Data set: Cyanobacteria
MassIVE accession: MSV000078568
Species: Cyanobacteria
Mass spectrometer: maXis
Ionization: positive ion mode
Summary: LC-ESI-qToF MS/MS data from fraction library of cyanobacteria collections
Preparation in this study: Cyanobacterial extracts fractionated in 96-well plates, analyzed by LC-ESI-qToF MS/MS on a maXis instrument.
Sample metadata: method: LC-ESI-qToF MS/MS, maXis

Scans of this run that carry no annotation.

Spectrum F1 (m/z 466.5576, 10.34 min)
strong (>30%): 464.303 449.378 447.848 427.281 397.180 394.192 297.795 282.045 281.243 242.986 240.270 219.096 201.054 167.067

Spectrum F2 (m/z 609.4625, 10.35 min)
strong (>30%): 607.427 576.392 569.695 492.134 461.365 428.214 417.329 329.116 307.003 282.312 243.172 226.957 200.956 185.136

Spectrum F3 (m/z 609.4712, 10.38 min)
strong (>30%): 607.401 607.294 606.903 545.303 508.735 355.231 337.848 336.935 331.105 329.160 324.257 268.986 242.926 197.077

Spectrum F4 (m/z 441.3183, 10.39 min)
strong (>30%): 439.287 439.146 438.790 424.769 399.257 372.170 371.158 321.168 306.920 260.886 226.950 197.152 186.778 92.993

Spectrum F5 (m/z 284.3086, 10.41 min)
strong (>30%): 269.302 268.304 268.004 266.281 261.902 260.050 259.008 245.879 243.880 233.891 185.917 149.190 148.009 116.123

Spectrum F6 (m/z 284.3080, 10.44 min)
strong (>30%): 282.279 277.919 266.248 263.879 237.223 219.178 218.196 187.085 186.158 158.153 130.163 113.132 81.051 59.959

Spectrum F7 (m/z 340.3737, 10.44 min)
strong (>30%): 338.338 338.246 338.118 268.268 239.170 229.930 199.952 190.042 153.151 147.003 132.102 117.959 105.132

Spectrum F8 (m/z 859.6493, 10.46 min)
strong (>30%): 442.299 441.297
medium (5-30%): 523.599 522.598 438.499
weak (<5%): 793.512 648.453 519.381 459.302 441.748 439.284 387.331 384.212 265.180

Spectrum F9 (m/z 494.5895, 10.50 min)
strong (>30%): 430.912 362.934 226.950
medium (5-30%): 492.845 492.547 492.393 436.079 409.790 407.224 379.235 292.971 256.303 215.786 90.975

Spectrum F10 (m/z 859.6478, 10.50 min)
strong (>30%): 441.296
medium (5-30%): 443.303 442.299 226.957
weak (<5%): 315.154

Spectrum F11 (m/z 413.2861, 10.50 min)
strong (>30%): 411.343
medium (5-30%): 410.467 393.377 381.331 372.158 371.165 348.872 327.857 318.392 291.262 265.962 226.944 218.987 98.104

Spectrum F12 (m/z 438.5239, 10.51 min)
strong (>30%): 435.341 414.930 406.714 379.418 373.234 371.843 371.169 315.158 278.832 254.878 242.282 214.246 185.884 153.161

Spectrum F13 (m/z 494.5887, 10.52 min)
strong (>30%): 492.552 451.290 357.146 226.949 158.964
medium (5-30%): 492.411 343.382 326.885 289.929 274.830 271.292 243.287 198.902 161.097

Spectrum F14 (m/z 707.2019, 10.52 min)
strong (>30%): 705.520 704.497 672.412 498.907 365.342 362.929 357.059 355.079 294.948 279.155 226.951 210.089 170.126 158.963

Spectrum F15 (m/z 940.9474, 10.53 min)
strong (>30%): 523.600 522.595
medium (5-30%): 634.860 570.426 524.596 493.845 477.284 441.300 439.340 423.199 422.831 362.922 265.042 226.951

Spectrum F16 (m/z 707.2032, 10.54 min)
strong (>30%): 705.494 373.103 226.951 158.961
medium (5-30%): 705.534 643.131 430.900 411.360 387.105 354.194 286.902 279.245 163.079 109.099

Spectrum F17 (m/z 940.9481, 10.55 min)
strong (>30%): 522.598
medium (5-30%): 634.871 526.322 523.596 521.380 441.291 407.290 390.853 270.974 226.951 193.127 158.969
weak (<5%): 519.860 329.243

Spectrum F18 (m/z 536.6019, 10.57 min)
strong (>30%): 534.621 534.375 533.297 504.319 442.332 441.300 404.203 399.369 309.060 284.297 226.957 218.923 147.083 130.121

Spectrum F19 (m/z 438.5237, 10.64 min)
strong (>30%): 436.272 412.187 390.177 377.684 371.162 344.667 262.857 242.285 240.268 214.254 184.066 144.931 127.070 116.082

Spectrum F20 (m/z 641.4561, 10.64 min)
strong (>30%): 638.959 637.959 597.406 507.145 449.353 435.163 272.201 226.950 226.091 223.127 214.153 158.968 136.110 125.057

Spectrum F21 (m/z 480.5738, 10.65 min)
strong (>30%): 441.298
medium (5-30%): 478.505 478.355 442.301 437.279 437.016 418.009 362.916 319.175 302.027 242.281 226.958 225.171 184.887

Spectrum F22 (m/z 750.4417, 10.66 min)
strong (>30%): 711.379 710.385 709.379
medium (5-30%): 747.534 746.852 713.395 712.379 693.351 537.416 521.221 459.734 403.173 226.952 135.118

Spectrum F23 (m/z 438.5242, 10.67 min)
strong (>30%): 424.161 400.988 399.857 375.166 371.161 369.713 257.943 242.285 215.260 201.001 187.055 171.067
medium (5-30%): 436.782 158.957

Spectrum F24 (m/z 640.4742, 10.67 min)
strong (>30%): 638.688 638.478 637.952 637.457 627.426 371.188 302.182 301.212 255.230 227.028 226.952 196.978 145.099 121.103

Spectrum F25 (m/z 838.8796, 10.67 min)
strong (>30%): 702.862 226.949
medium (5-30%): 835.584 770.853 634.925 634.874 566.885 441.294 430.910 294.937 267.985 227.955 158.963 134.956

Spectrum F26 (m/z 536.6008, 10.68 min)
strong (>30%): 534.381 468.900 456.317 453.788 442.302 441.294 313.071 285.296 284.292 268.959 246.119 220.099 189.124 186.886

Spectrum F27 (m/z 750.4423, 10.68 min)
strong (>30%): 711.378 710.384 709.379
medium (5-30%): 747.849 713.380 712.383 695.339 693.343 447.904 339.129 305.140 226.949 200.871
weak (<5%): 456.840

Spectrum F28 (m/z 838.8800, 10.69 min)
strong (>30%): 566.888 226.951
medium (5-30%): 770.833 702.863 556.426 498.912 498.698 441.298 430.913 408.252 362.930 329.169 225.015 158.959

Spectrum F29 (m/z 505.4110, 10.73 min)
strong (>30%): 441.301 388.852 256.262 227.090 184.889 172.175
medium (5-30%): 467.344 390.814 386.354 372.175 326.332 242.293 226.959 195.065

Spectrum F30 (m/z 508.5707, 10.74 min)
strong (>30%): 506.393 505.388 441.298
medium (5-30%): 505.448 505.342 442.302 439.149 306.901 284.300 256.268 228.091 227.086 177.050 158.964

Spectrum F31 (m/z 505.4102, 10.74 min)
strong (>30%): 503.370 441.303 439.158 434.072 388.858 372.175 320.860 285.304 263.170 256.261 252.875 227.086 184.890 129.070

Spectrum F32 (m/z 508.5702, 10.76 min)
strong (>30%): 506.561 506.388 505.532 505.396 442.296 441.296 439.151 434.966 357.141 306.893 284.293 260.230 256.268 223.111

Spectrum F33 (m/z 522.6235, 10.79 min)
strong (>30%): 520.575 519.244 456.835 456.321 455.313 441.294 399.962 389.839 388.852 321.872 320.862 270.313 252.873 184.887

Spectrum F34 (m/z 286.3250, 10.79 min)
strong (>30%): 284.293 268.305
medium (5-30%): 284.330 238.846 216.918 197.905 111.073 90.981

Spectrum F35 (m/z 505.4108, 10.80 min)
strong (>30%): 503.363 441.298 439.147 407.330 320.863 284.296 256.265 252.871 184.889 111.115
medium (5-30%): 490.179 408.826 280.298 185.883

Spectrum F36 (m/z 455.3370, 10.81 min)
strong (>30%): 453.785 453.291 439.654 417.371 413.262 412.276 394.208 385.177 362.924 320.859 312.277 244.077 200.171 181.026

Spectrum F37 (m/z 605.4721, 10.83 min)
strong (>30%): 603.409 328.143 327.141 277.100 237.072 226.947 209.078
medium (5-30%): 602.560 566.903 439.157 336.932 329.147 295.115 238.068

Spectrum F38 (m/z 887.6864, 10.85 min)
strong (>30%): 456.316 455.311 226.950
medium (5-30%): 746.510 699.422 657.174 457.316 455.197 430.923 399.301 362.927 356.151 343.132 215.154

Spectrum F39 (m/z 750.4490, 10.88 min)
strong (>30%): 711.378 710.383 709.379
medium (5-30%): 712.379

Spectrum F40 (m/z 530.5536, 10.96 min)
strong (>30%): 528.547 226.954
medium (5-30%): 528.409 528.368 495.846 485.133 482.767 456.324 439.152 347.862 293.300 293.014 228.953 135.053

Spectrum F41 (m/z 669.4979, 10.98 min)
strong (>30%): 667.484 632.991 498.898 420.853 362.927 353.234 317.147 294.940 283.271 235.127 234.762 226.953 224.171 158.963

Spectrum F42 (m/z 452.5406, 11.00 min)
strong (>30%): 451.003 450.373 413.256 343.076 330.174 310.703 297.122 286.163 239.848 238.850 180.990 166.935 149.137 128.963

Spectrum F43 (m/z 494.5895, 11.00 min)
strong (>30%): 455.313 226.950
medium (5-30%): 492.556 456.318 454.255 430.910 388.323 362.929 272.289 270.319 242.284 165.095 158.963 90.975

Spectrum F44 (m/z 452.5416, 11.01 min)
strong (>30%): 415.368 413.263 412.276 389.276 386.177 385.177 373.181 371.165 355.989 301.173 287.218 270.977

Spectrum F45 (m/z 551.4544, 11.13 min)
strong (>30%): 497.282
medium (5-30%): 509.549 508.544 498.285 273.132 183.063
weak (<5%): 549.408 223.091

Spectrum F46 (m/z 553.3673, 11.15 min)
strong (>30%): 551.429 498.281 497.280 273.133
medium (5-30%): 551.629 550.622 538.305 509.550 508.544 464.512 455.308 442.225 441.222 183.063

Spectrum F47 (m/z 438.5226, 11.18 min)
strong (>30%): 436.207 406.227 389.082 371.165 371.094 369.180 347.385 326.804 253.876 252.050 243.276 235.863 212.239 184.883

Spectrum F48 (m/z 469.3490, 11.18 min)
strong (>30%): 467.541 467.315 467.279 466.823 466.534 466.326 398.357 338.234 329.172 323.149 267.163 265.966 257.028 128.952

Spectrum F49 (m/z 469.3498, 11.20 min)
strong (>30%): 467.539 467.279 466.530
medium (5-30%): 467.313 467.225 466.314 432.269 336.929 333.261 300.171 265.958 254.870 200.954 171.037

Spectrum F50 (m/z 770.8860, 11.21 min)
strong (>30%): 498.900 362.927 226.952
medium (5-30%): 769.121 634.877 566.900 473.070 430.916 427.224 401.226 294.940 263.128 158.963 147.115

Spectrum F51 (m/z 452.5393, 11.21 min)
strong (>30%): 450.744 450.351 449.381 449.338 446.525 446.147 413.265 405.202 368.267 322.309 228.267 226.263 156.174 142.943

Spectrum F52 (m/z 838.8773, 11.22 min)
strong (>30%): 566.890 226.952
medium (5-30%): 702.866 634.877 498.923 430.911 388.835 362.926 320.856 252.893 228.958 227.956 224.783 158.963

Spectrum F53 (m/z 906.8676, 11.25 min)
strong (>30%): 702.864 634.878 566.888 362.925 226.950
medium (5-30%): 903.566 838.842 770.848 498.901 430.913 331.229 302.208 216.917 158.964

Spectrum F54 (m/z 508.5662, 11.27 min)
strong (>30%): 470.327 469.329 439.153 284.294 256.261
medium (5-30%): 506.303 389.184 375.223 373.717 371.163 306.895 285.297 226.951 215.104

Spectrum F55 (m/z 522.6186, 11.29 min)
strong (>30%): 520.588 520.547 519.834 519.568 519.321 507.916 498.609 488.327 455.312 320.860 283.314 270.312 252.884 158.964

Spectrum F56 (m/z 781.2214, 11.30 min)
strong (>30%): 779.518 341.192 226.951
medium (5-30%): 778.576 743.098 703.500 580.871 431.358 423.333 419.244 397.190 371.103 243.941 209.987

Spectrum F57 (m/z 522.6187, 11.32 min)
strong (>30%): 520.828 520.579 520.539 519.577 509.379 488.327 464.545 405.830 388.852 320.865 318.881 317.185 135.043 90.976

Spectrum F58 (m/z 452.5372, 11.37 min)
strong (>30%): 451.018 450.739 450.507 450.354 449.361 385.179 371.156 317.911 258.287 256.301 240.284 228.267 226.950 144.982

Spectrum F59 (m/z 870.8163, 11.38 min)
strong (>30%): 226.951
medium (5-30%): 767.443 735.523 734.812 702.867 645.506 566.883 500.156 498.898 430.914 362.926 270.982 223.136 158.962

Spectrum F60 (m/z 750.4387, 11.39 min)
strong (>30%): 711.378 710.383 709.378
medium (5-30%): 747.846 712.383 695.352 693.348 294.940 226.950
weak (<5%): 694.344 521.224 430.909

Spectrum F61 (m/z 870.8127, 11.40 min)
strong (>30%): 430.911 226.951
medium (5-30%): 868.588 769.549 702.887 634.876 566.893 430.971 362.924 347.798 262.152 243.944 242.929 158.966

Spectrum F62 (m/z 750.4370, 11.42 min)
strong (>30%): 711.379 710.382 709.379
medium (5-30%): 746.846 713.389 712.380 693.350 362.926 226.954 158.963
weak (<5%): 748.858 709.076 320.862 216.936

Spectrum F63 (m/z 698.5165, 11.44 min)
strong (>30%): 498.901 430.914 226.950
medium (5-30%): 695.550 695.476 634.868 566.891 431.194 362.925 346.304 331.190 311.300 235.132 158.963

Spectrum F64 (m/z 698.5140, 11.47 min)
strong (>30%): 566.890 430.916 362.925 226.951 158.965
medium (5-30%): 696.069 695.759 695.569 634.904 634.858 498.905 421.253 419.195 284.908

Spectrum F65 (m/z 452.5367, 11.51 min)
strong (>30%): 450.341 450.244 413.271 411.250 386.181 382.315 373.169 352.819 261.022 227.255 226.950 226.255 205.049 190.988

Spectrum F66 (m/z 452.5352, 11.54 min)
strong (>30%): 450.238 449.206 436.493 432.300 385.186 372.217 365.304 323.151 319.008 317.914 226.953 226.255 184.889 138.844

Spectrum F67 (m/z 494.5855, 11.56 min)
strong (>30%): 226.952
medium (5-30%): 430.904 425.886 394.161 362.928 357.152 335.235 328.352 294.933 289.012 270.316 258.279 243.301 242.284

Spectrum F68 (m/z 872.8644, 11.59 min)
strong (>30%): 362.926 226.952
medium (5-30%): 702.888 702.851 634.884 593.294 566.884 498.899 466.264 444.180 430.915 275.130 158.963 121.098

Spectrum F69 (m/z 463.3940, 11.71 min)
strong (>30%): 226.952 158.965
medium (5-30%): 460.810 445.346 389.971 362.927 275.126 258.893 242.285 227.955 186.079 181.088 153.050 152.904

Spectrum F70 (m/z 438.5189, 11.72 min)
strong (>30%): 436.733 436.205 436.134 401.969 372.969 372.170 371.164 351.147 226.953 186.136 132.097 84.004

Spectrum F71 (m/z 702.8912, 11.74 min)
strong (>30%): 430.915 226.951
medium (5-30%): 700.410 699.654 699.409 634.886 590.380 498.902 432.922 431.916 362.928 294.944 159.975 158.965

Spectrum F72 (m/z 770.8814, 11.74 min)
strong (>30%): 634.878 498.900 430.913 226.951
medium (5-30%): 702.865 701.367 566.885 499.909 469.932 445.233 362.931 228.955 226.998 158.963

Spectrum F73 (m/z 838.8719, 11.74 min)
strong (>30%): 702.865 566.889 226.951
medium (5-30%): 835.572 703.872 634.879 567.896 498.905 430.914 362.925 329.242 294.933 158.966 146.114

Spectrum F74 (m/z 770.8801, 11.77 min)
strong (>30%): 430.914 226.952
medium (5-30%): 768.582 705.549 702.861 635.888 634.875 566.890 498.901 473.070 363.929 362.925 159.967 158.964

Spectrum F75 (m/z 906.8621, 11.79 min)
strong (>30%): 770.850 702.866 362.922 294.940 226.952
medium (5-30%): 906.865 838.825 634.876 566.889 498.896 430.910 228.955 158.965 145.086

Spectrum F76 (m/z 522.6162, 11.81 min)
strong (>30%): 520.581 520.539 520.329 480.514 453.156 436.351 431.935 388.847 296.303 226.951 114.156
medium (5-30%): 507.542 238.251 161.812

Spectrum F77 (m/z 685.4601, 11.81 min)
strong (>30%): 586.354 547.363 499.285 496.334 481.236 432.059 413.234 362.927 362.919 327.259 272.190 242.084 226.951 200.949

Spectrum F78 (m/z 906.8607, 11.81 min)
strong (>30%): 634.875 430.914 226.951
medium (5-30%): 770.856 702.861 566.884 557.372 522.562 498.895 362.927 294.937 227.949 159.970 158.961

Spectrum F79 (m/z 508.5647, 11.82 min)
strong (>30%): 506.565 506.516 506.345 468.186 371.160 336.799 316.797 284.302 256.268 235.278 226.945 218.913 212.240 158.962

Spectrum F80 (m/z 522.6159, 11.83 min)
strong (>30%): 520.842 520.581 514.503 481.510 480.509 464.510 457.217 456.824 453.159 385.240 284.289 270.311 226.952 184.888

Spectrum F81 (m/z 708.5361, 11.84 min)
strong (>30%): 663.451 551.327 496.266 495.264 439.200
medium (5-30%): 665.451 664.453 607.394 553.341 552.328 497.269 429.409 226.954 158.964

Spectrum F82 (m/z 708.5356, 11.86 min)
strong (>30%): 664.458 663.453 551.329 495.265
medium (5-30%): 665.461 608.394 607.390 553.333 552.333 497.277 496.268 440.206 439.203
weak (<5%): 666.466

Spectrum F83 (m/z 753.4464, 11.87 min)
strong (>30%): 711.379 710.392 709.378 686.434 685.433 226.950
medium (5-30%): 712.384 695.334 687.441 686.791 468.326 419.252 227.956 94.068

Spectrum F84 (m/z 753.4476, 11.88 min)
strong (>30%): 686.437 685.433
medium (5-30%): 750.477 712.393 711.373 710.379 709.376 693.334 687.441 430.918 362.925 226.950
weak (<5%): 683.878 456.830

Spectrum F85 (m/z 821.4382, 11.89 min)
strong (>30%): 686.435 685.434
medium (5-30%): 753.422 687.457 362.932 241.114 231.058 226.949 216.925 158.965 146.085 135.007 112.913 92.100

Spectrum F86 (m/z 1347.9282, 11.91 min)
strong (>30%): 686.439 685.435
medium (5-30%): 1178.824 995.240 726.457 687.451 634.887 633.687 566.890 481.212 442.878 430.912 226.951 158.965

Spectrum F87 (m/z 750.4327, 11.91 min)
strong (>30%): 686.436 685.435
medium (5-30%): 747.867 712.388 711.382 710.389 709.381 687.438 664.453 446.891 430.913 226.950
weak (<5%): 423.263 269.107

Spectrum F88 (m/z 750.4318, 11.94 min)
strong (>30%): 711.381 709.379 686.442 685.433
medium (5-30%): 747.836 747.530 746.842 712.380 710.383 697.340 693.349 362.934 226.953 158.963

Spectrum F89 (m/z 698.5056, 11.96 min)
strong (>30%): 430.912 226.950
medium (5-30%): 669.473 634.877 566.893 498.897 450.798 436.881 431.921 391.905 362.928 311.287 200.953 158.962

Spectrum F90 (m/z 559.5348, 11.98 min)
strong (>30%): 557.496 557.453 524.854 522.350 519.326 507.360 501.118 499.280 438.979 352.897 319.257 282.273 226.954 116.017

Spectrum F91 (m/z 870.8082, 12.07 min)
strong (>30%): 226.951
medium (5-30%): 867.619 867.565 704.214 702.856 499.307 498.898 448.917 430.909 362.930 353.091 352.844 231.149 158.966
